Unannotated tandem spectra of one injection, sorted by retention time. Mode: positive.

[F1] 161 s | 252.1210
DOMINANT: 252.125 | MINOR: 84.081; 86.096; 107.049; 159.093; 189.057; 207.068; 231.176; 235.136; 238.070

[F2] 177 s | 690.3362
DOMINANT: 213.125; 690.338 | INTERMEDIATE: 329.119; 672.332 | MINOR: 214.127; 230.086; 248.096; 319.135; 636.303; 673.330

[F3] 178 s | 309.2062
DOMINANT: 130.052; 164.071; 309.205 | INTERMEDIATE: 138.089; 166.088; 170.082; 182.084; 289.150; 291.198; 307.166

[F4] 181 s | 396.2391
DOMINANT: 396.238 | INTERMEDIATE: 86.096; 162.056; 283.060; 287.145; 359.186; 360.193; 394.169; 394.199; 394.227

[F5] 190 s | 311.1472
DOMINANT: 311.148 | MINOR: 107.049; 119.088; 120.082; 173.097; 249.148; 273.187; 291.189; 309.132; 309.216

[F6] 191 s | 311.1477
DOMINANT: 311.149 | INTERMEDIATE: 309.145; 309.179 | MINOR: 81.069; 135.117; 139.050; 147.080; 245.077; 273.189; 291.192

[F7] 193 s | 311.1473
DOMINANT: 311.150 | INTERMEDIATE: 267.171; 275.178; 293.147; 294.134; 300.683; 309.128; 309.184; 309.214 | MINOR: 81.070

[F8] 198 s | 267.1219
DOMINANT: 267.121 | MINOR: 115.054; 136.080; 156.078; 162.101; 179.078; 200.146; 218.802; 252.161; 259.136

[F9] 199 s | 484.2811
DOMINANT: 206.118; 318.216; 484.283 | INTERMEDIATE: 171.148; 277.190; 336.229; 482.287 | MINOR: 319.219; 337.235; 482.212

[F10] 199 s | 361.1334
DOMINANT: 121.063; 123.044 | INTERMEDIATE: 149.057; 167.073; 229.100; 255.120; 273.124; 283.099; 311.094; 361.135

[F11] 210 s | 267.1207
DOMINANT: 267.122 | MINOR: 142.106; 155.099; 156.081; 179.115; 203.083; 217.099; 238.107; 248.147; 261.149

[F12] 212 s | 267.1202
DOMINANT: 267.120 | INTERMEDIATE: 123.116; 185.136; 223.101; 252.145 | MINOR: 128.071; 158.098; 191.108; 200.110; 245.154

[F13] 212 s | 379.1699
DOMINANT: 202.124; 379.169 | INTERMEDIATE: 203.127; 216.143; 217.146; 377.246 | MINOR: 206.121; 361.652; 377.179; 377.275

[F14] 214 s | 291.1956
DOMINANT: 291.196 | INTERMEDIATE: 120.081; 129.067; 133.097; 156.049; 246.085; 253.120; 273.176; 281.153; 289.113

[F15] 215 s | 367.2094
DOMINANT: 367.209 | MINOR: 116.070; 263.146; 281.124; 304.196; 347.147; 348.180; 349.193; 365.162; 365.196

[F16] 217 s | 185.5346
DOMINANT: 165.023; 174.025 | INTERMEDIATE: 152.064; 183.036 | MINOR: 150.043; 161.021; 163.035; 173.062; 175.097; 181.953

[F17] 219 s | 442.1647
DOMINANT: 148.113; 235.144 | INTERMEDIATE: 177.053 | MINOR: 235.093; 236.147; 267.174; 271.056; 440.220; 440.269; 442.170

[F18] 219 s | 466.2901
DOMINANT: 466.292 | INTERMEDIATE: 156.076; 464.282 | MINOR: 150.059; 285.161; 420.282; 422.294; 463.252; 463.295; 464.156

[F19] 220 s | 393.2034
DOMINANT: 132.084; 134.083; 213.125; 321.678; 387.205; 391.213 | INTERMEDIATE: 287.143; 291.125; 377.196; 377.274

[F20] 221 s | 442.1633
DOMINANT: 148.113; 235.144 | INTERMEDIATE: 177.056; 236.149; 440.211 | MINOR: 144.106; 149.115; 166.086; 439.754; 440.312

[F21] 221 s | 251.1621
DOMINANT: 251.163 | INTERMEDIATE: 122.027; 128.061; 161.044; 163.112; 199.169; 201.171; 209.167; 220.033; 232.170

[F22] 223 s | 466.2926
DOMINANT: 466.291 | INTERMEDIATE: 156.077 | MINOR: 110.069; 133.101; 152.061; 213.120; 448.220; 448.279; 464.147; 464.280

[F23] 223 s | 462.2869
DOMINANT: 150.060 | INTERMEDIATE: 104.052; 133.032; 156.077; 460.255; 462.291 | MINOR: 189.114; 291.119; 420.285; 460.210

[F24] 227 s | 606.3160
DOMINANT: 206.117; 606.315 | INTERMEDIATE: 220.134; 277.194; 440.251; 442.272; 458.268; 604.301 | MINOR: 207.119; 359.158

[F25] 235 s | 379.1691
DOMINANT: 202.123 | INTERMEDIATE: 174.091; 379.169 | MINOR: 173.085; 188.107; 201.113; 203.125; 216.139; 217.145; 363.138

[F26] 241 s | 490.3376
DOMINANT: 490.338 | MINOR: 86.094; 173.122; 265.216; 275.203; 293.208; 488.223; 488.253; 488.294; 488.332

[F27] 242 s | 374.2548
DOMINANT: 374.257 | MINOR: 85.031; 120.082; 123.080; 199.146; 269.173; 337.244; 357.265; 372.218; 372.267

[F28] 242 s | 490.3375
DOMINANT: 490.340 | MINOR: 156.078; 173.095; 191.918; 293.216; 427.328; 471.252; 487.230; 488.235; 488.294

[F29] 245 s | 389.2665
DOMINANT: 104.071; 147.114; 325.107; 351.226; 353.244; 355.267; 369.245; 371.257; 372.266; 387.260

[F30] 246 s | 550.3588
DOMINANT: 550.358 | MINOR: 158.081; 167.075; 176.091; 206.114; 236.112; 532.289; 532.346; 547.330; 548.308

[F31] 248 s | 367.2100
DOMINANT: 367.212 | INTERMEDIATE: 365.197 | MINOR: 86.096; 116.068; 133.100; 319.193; 347.160; 349.204; 353.242; 365.257

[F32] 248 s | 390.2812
DOMINANT: 104.071; 119.088; 353.251; 371.258; 375.177; 388.211 | INTERMEDIATE: 144.084; 149.131; 204.160; 336.219

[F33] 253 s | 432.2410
DOMINANT: 176.091; 430.232; 430.276; 432.241 | INTERMEDIATE: 120.063; 173.118; 177.056; 293.206; 316.159; 416.255

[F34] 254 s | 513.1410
DOMINANT: 331.083; 513.140 | INTERMEDIATE: 315.050; 332.080 | MINOR: 270.057; 286.044; 316.055; 333.085; 510.242; 511.243

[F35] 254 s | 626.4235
DOMINANT: 626.423 | MINOR: 157.135; 185.128; 199.181; 216.141; 227.172; 298.213; 329.221; 399.262; 608.426

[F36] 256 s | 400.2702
DOMINANT: 400.269 | INTERMEDIATE: 398.252 | MINOR: 86.095; 135.118; 136.121; 144.105; 161.130; 201.130; 235.135; 271.060

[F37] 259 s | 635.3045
DOMINANT: 271.058; 337.120; 339.135; 462.207; 603.283 | INTERMEDIATE: 279.113; 338.129; 371.167; 633.284; 633.316

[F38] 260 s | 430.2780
DOMINANT: 430.279 | INTERMEDIATE: 428.260 | MINOR: 116.075; 118.085; 132.101; 155.107; 158.083; 173.118; 218.105; 311.218

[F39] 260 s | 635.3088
DOMINANT: 271.058; 337.121; 339.133; 603.277; 635.308 | INTERMEDIATE: 137.063; 279.113; 338.131; 478.201; 633.303

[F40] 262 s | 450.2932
DOMINANT: 140.071; 144.105; 156.076; 279.236; 406.311; 416.314; 448.236; 448.273; 448.315 | INTERMEDIATE: 434.326

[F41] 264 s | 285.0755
DOMINANT: 285.077 | MINOR: 153.020; 168.057; 211.080; 213.058; 229.085; 232.128; 242.059; 269.043; 270.050

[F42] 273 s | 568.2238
DOMINANT: 411.223; 527.198; 545.209 | INTERMEDIATE: 393.210; 429.234; 447.244; 546.212 | MINOR: 373.270; 412.225; 430.237

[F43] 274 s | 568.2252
DOMINANT: 545.209 | INTERMEDIATE: 393.208; 411.222; 429.230; 527.196; 546.210 | MINOR: 412.225; 447.241; 528.199; 547.211

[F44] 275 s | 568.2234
DOMINANT: 527.199; 545.210 | INTERMEDIATE: 411.223; 429.232; 447.241; 528.199; 546.210 | MINOR: 393.210; 412.223; 509.191

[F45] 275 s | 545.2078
DOMINANT: 545.210 | INTERMEDIATE: 151.037; 355.160; 355.267; 393.213; 411.221; 429.231; 447.249; 527.201; 542.201

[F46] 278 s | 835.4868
DOMINANT: 293.210; 311.223; 347.245 | INTERMEDIATE: 275.202; 294.218; 348.245; 355.269; 373.274 | MINOR: 312.222; 351.215

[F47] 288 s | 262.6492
DOMINANT: 174.100; 233.131 | INTERMEDIATE: 105.070; 176.074; 183.087; 215.117; 242.135; 243.217; 251.143; 261.102

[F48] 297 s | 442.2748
DOMINANT: 142.026; 177.056 | INTERMEDIATE: 130.051; 148.060; 442.277 | MINOR: 145.030; 178.060; 277.218; 422.253; 440.276

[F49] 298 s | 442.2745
DOMINANT: 177.055 | INTERMEDIATE: 130.051; 142.027; 145.028; 442.279 | MINOR: 148.061; 178.058; 291.121; 308.069; 440.307

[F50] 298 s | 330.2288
DOMINANT: 330.230 | INTERMEDIATE: 85.028 | MINOR: 122.064; 135.118; 176.095; 225.126; 259.143; 283.059; 309.670; 314.265

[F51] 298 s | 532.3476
DOMINANT: 532.349 | MINOR: 122.060; 144.101; 169.106; 176.092; 211.133; 362.230; 511.325; 514.334; 530.285

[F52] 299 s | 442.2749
DOMINANT: 177.054 | INTERMEDIATE: 142.028; 145.029; 178.059 | MINOR: 130.051; 137.062; 277.215; 308.067; 325.107; 440.260

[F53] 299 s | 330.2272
DOMINANT: 330.232 | MINOR: 85.030; 121.106; 122.060; 128.071; 128.145; 159.111; 176.087; 285.179; 314.260

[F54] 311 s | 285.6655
DOMINANT: 224.127; 233.130; 263.154; 272.154 | INTERMEDIATE: 206.117; 215.120; 251.198; 260.145; 274.156 | MINOR: 254.146

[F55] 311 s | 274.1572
DOMINANT: 259.176; 263.151 | INTERMEDIATE: 135.122; 197.109; 209.119; 215.118; 224.129; 227.128; 242.134; 260.145

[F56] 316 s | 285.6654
DOMINANT: 215.120; 224.125; 233.130; 272.153 | INTERMEDIATE: 206.115; 242.136; 254.143; 260.144; 263.150; 274.158

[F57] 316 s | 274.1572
DOMINANT: 206.116; 215.128; 224.125; 233.131 | INTERMEDIATE: 81.068; 214.175; 227.129; 251.148; 262.862; 272.154

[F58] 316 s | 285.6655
DOMINANT: 224.127; 233.129 | INTERMEDIATE: 215.120; 245.138; 254.145; 263.154; 272.158 | MINOR: 95.085; 242.135; 283.166

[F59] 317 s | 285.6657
DOMINANT: 224.127; 233.132 | INTERMEDIATE: 215.121; 242.135; 254.149; 263.151; 272.155; 274.158 | MINOR: 206.114; 251.142

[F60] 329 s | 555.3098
DOMINANT: 555.309 | MINOR: 119.086; 122.029; 164.037; 173.130; 177.059; 189.165; 437.345; 529.221; 553.308

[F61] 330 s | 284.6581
DOMINANT: 223.119; 232.122; 241.127; 262.143 | INTERMEDIATE: 205.108; 214.113; 253.139; 271.146 | MINOR: 167.034; 250.135

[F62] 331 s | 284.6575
DOMINANT: 223.117; 232.122; 241.128; 253.137 | INTERMEDIATE: 204.104; 214.112; 250.133; 262.138; 271.150; 273.153

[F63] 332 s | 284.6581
DOMINANT: 223.118; 232.122; 241.129 | INTERMEDIATE: 195.087; 214.112; 242.059; 253.137; 259.140 | MINOR: 85.067; 255.142

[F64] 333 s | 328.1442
DOMINANT: 298.133; 328.142 | INTERMEDIATE: 232.108; 268.118; 310.123 | MINOR: 208.099; 229.105; 257.115; 259.119; 299.134

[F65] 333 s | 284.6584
DOMINANT: 242.058 | INTERMEDIATE: 223.118; 232.122; 241.131; 243.060; 270.053; 271.056; 271.147 | MINOR: 205.105; 253.140

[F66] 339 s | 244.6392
DOMINANT: 224.125; 233.131; 242.137 | MINOR: 145.102; 175.035; 177.089; 197.101; 206.117; 215.120; 242.101

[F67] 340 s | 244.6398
DOMINANT: 224.124; 233.130; 242.137 | INTERMEDIATE: 215.124 | MINOR: 121.100; 159.114; 170.082; 197.104; 203.103; 225.135

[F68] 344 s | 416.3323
DOMINANT: 397.310; 416.336 | INTERMEDIATE: 85.028; 398.309 | MINOR: 107.085; 143.085; 145.103; 171.113; 213.172; 414.305

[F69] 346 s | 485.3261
DOMINANT: 485.324 | INTERMEDIATE: 121.104; 162.113; 175.151; 177.167; 439.319; 453.340; 467.310; 471.348; 483.308

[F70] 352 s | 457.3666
DOMINANT: 95.084; 121.102; 145.101; 147.118; 159.118; 173.132; 421.350; 439.362; 457.366 | INTERMEDIATE: 455.317

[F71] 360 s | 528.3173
DOMINANT: 528.317 | MINOR: 81.069; 158.080; 176.091; 218.103; 276.107; 336.130; 381.318; 410.296; 526.361

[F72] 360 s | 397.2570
DOMINANT: 397.259 | MINOR: 133.104; 159.117; 312.167; 325.748; 357.167; 381.308; 395.196; 395.233; 395.299

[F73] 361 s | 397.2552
DOMINANT: 397.258 | MINOR: 79.055; 81.069; 143.086; 161.059; 283.060; 354.165; 365.223; 395.216; 395.295

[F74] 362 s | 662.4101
DOMINANT: 662.413 | INTERMEDIATE: 276.109 | MINOR: 158.082; 176.095; 526.374; 544.386; 545.390; 644.407; 645.397; 659.377

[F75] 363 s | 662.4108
DOMINANT: 662.411 | INTERMEDIATE: 349.199; 644.402 | MINOR: 158.083; 218.106; 276.109; 353.203; 371.207; 526.373; 544.386

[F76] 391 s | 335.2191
DOMINANT: 335.220 | MINOR: 151.074; 152.080; 264.141; 276.110; 292.182; 303.685; 314.195; 315.188; 333.194

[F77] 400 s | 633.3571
DOMINANT: 633.356 | MINOR: 85.028; 119.085; 122.027; 131.086; 164.038; 175.063; 274.108; 318.301; 631.412

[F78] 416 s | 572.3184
DOMINANT: 299.258; 518.284; 572.321 | INTERMEDIATE: 140.071; 158.082; 176.091; 300.262 | MINOR: 122.062; 409.346; 536.303

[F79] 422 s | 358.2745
DOMINANT: 358.280 | INTERMEDIATE: 117.072; 118.087; 131.085; 133.101; 147.121; 149.097; 157.101; 185.137; 340.269

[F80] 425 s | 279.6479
DOMINANT: 118.921; 136.932; 184.075; 240.101 | INTERMEDIATE: 124.999; 154.942; 167.045; 172.953; 192.958; 246.988

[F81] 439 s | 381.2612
DOMINANT: 381.261 | MINOR: 81.070; 97.100; 113.136; 123.087; 133.092; 137.045; 363.304; 365.323; 379.330

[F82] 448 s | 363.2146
DOMINANT: 363.216 | MINOR: 123.060; 137.059; 145.965; 153.104; 352.704; 361.191; 361.231; 361.653; 361.682

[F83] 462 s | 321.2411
DOMINANT: 321.239 | MINOR: 109.101; 121.104; 189.095; 255.217; 262.252; 281.788; 294.149; 304.268; 319.227

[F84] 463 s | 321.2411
DOMINANT: 321.242 | MINOR: 105.067; 151.085; 151.112; 157.100; 262.249; 269.710; 291.681; 300.699; 305.298

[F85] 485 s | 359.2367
DOMINANT: 256.209; 359.234 | INTERMEDIATE: 184.209; 279.234 | MINOR: 241.197; 242.216; 257.212; 261.223; 339.277; 357.243

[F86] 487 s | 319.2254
DOMINANT: 317.208; 319.223 | MINOR: 146.068; 195.120; 219.056; 257.160; 266.149; 277.183; 290.161; 299.204

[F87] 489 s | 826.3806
DOMINANT: 826.379 | INTERMEDIATE: 519.345; 580.361; 582.339; 764.379 | MINOR: 520.347; 521.321; 581.368; 765.383; 782.399

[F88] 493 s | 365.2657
DOMINANT: 365.266 | INTERMEDIATE: 123.044; 363.250; 363.335 | MINOR: 149.110; 163.077; 307.260; 345.281; 363.218; 363.289

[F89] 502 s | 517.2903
DOMINANT: 517.290 | INTERMEDIATE: 176.994; 251.029; 515.324 | MINOR: 162.139; 184.073; 443.259; 455.352; 514.396; 515.391

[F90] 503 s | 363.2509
DOMINANT: 363.249 | INTERMEDIATE: 123.045; 163.078 | MINOR: 95.085; 137.060; 149.060; 345.276; 345.323; 361.234; 361.278

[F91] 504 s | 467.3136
DOMINANT: 467.313 | MINOR: 135.118; 151.078; 155.010; 184.069; 229.048; 317.249; 449.276; 464.333; 465.297

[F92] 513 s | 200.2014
DOMINANT: 200.203 | MINOR: 83.085; 116.927; 135.079; 139.109; 167.024; 189.047

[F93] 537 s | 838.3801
DOMINANT: 798.394; 838.381 | INTERMEDIATE: 531.345; 592.360; 719.363; 776.381; 799.397 | MINOR: 720.366; 737.376; 777.382

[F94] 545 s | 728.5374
DOMINANT: 374.258; 374.761; 377.266; 551.398 | INTERMEDIATE: 337.205; 375.263; 551.898 | MINOR: 319.195; 378.272; 552.397

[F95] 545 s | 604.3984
DOMINANT: 216.064 | MINOR: 217.064; 337.207; 374.266; 426.285; 447.220; 601.483; 602.369; 602.419; 602.452

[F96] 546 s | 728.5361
DOMINANT: 374.259; 551.396 | INTERMEDIATE: 337.206; 374.761; 377.266; 551.899 | MINOR: 319.195; 375.262; 378.268; 552.401

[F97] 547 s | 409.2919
DOMINANT: 409.293 | INTERMEDIATE: 183.042 | MINOR: 98.983; 155.014; 179.196; 199.084; 265.255; 318.093; 407.318; 407.374

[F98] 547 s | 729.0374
DOMINANT: 374.259; 551.397 | INTERMEDIATE: 337.207; 374.761; 375.264; 377.267; 551.899; 552.403 | MINOR: 243.145; 378.272

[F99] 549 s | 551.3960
DOMINANT: 374.258 | INTERMEDIATE: 337.207; 374.758 | MINOR: 184.074; 206.127; 243.146; 263.233; 319.197; 375.259; 551.398

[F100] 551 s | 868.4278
DOMINANT: 868.428 | MINOR: 501.370; 502.371; 561.392; 562.394; 622.407; 684.412; 806.431; 807.434; 850.415

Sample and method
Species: Mus musculus
Acquired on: maXis
Preparation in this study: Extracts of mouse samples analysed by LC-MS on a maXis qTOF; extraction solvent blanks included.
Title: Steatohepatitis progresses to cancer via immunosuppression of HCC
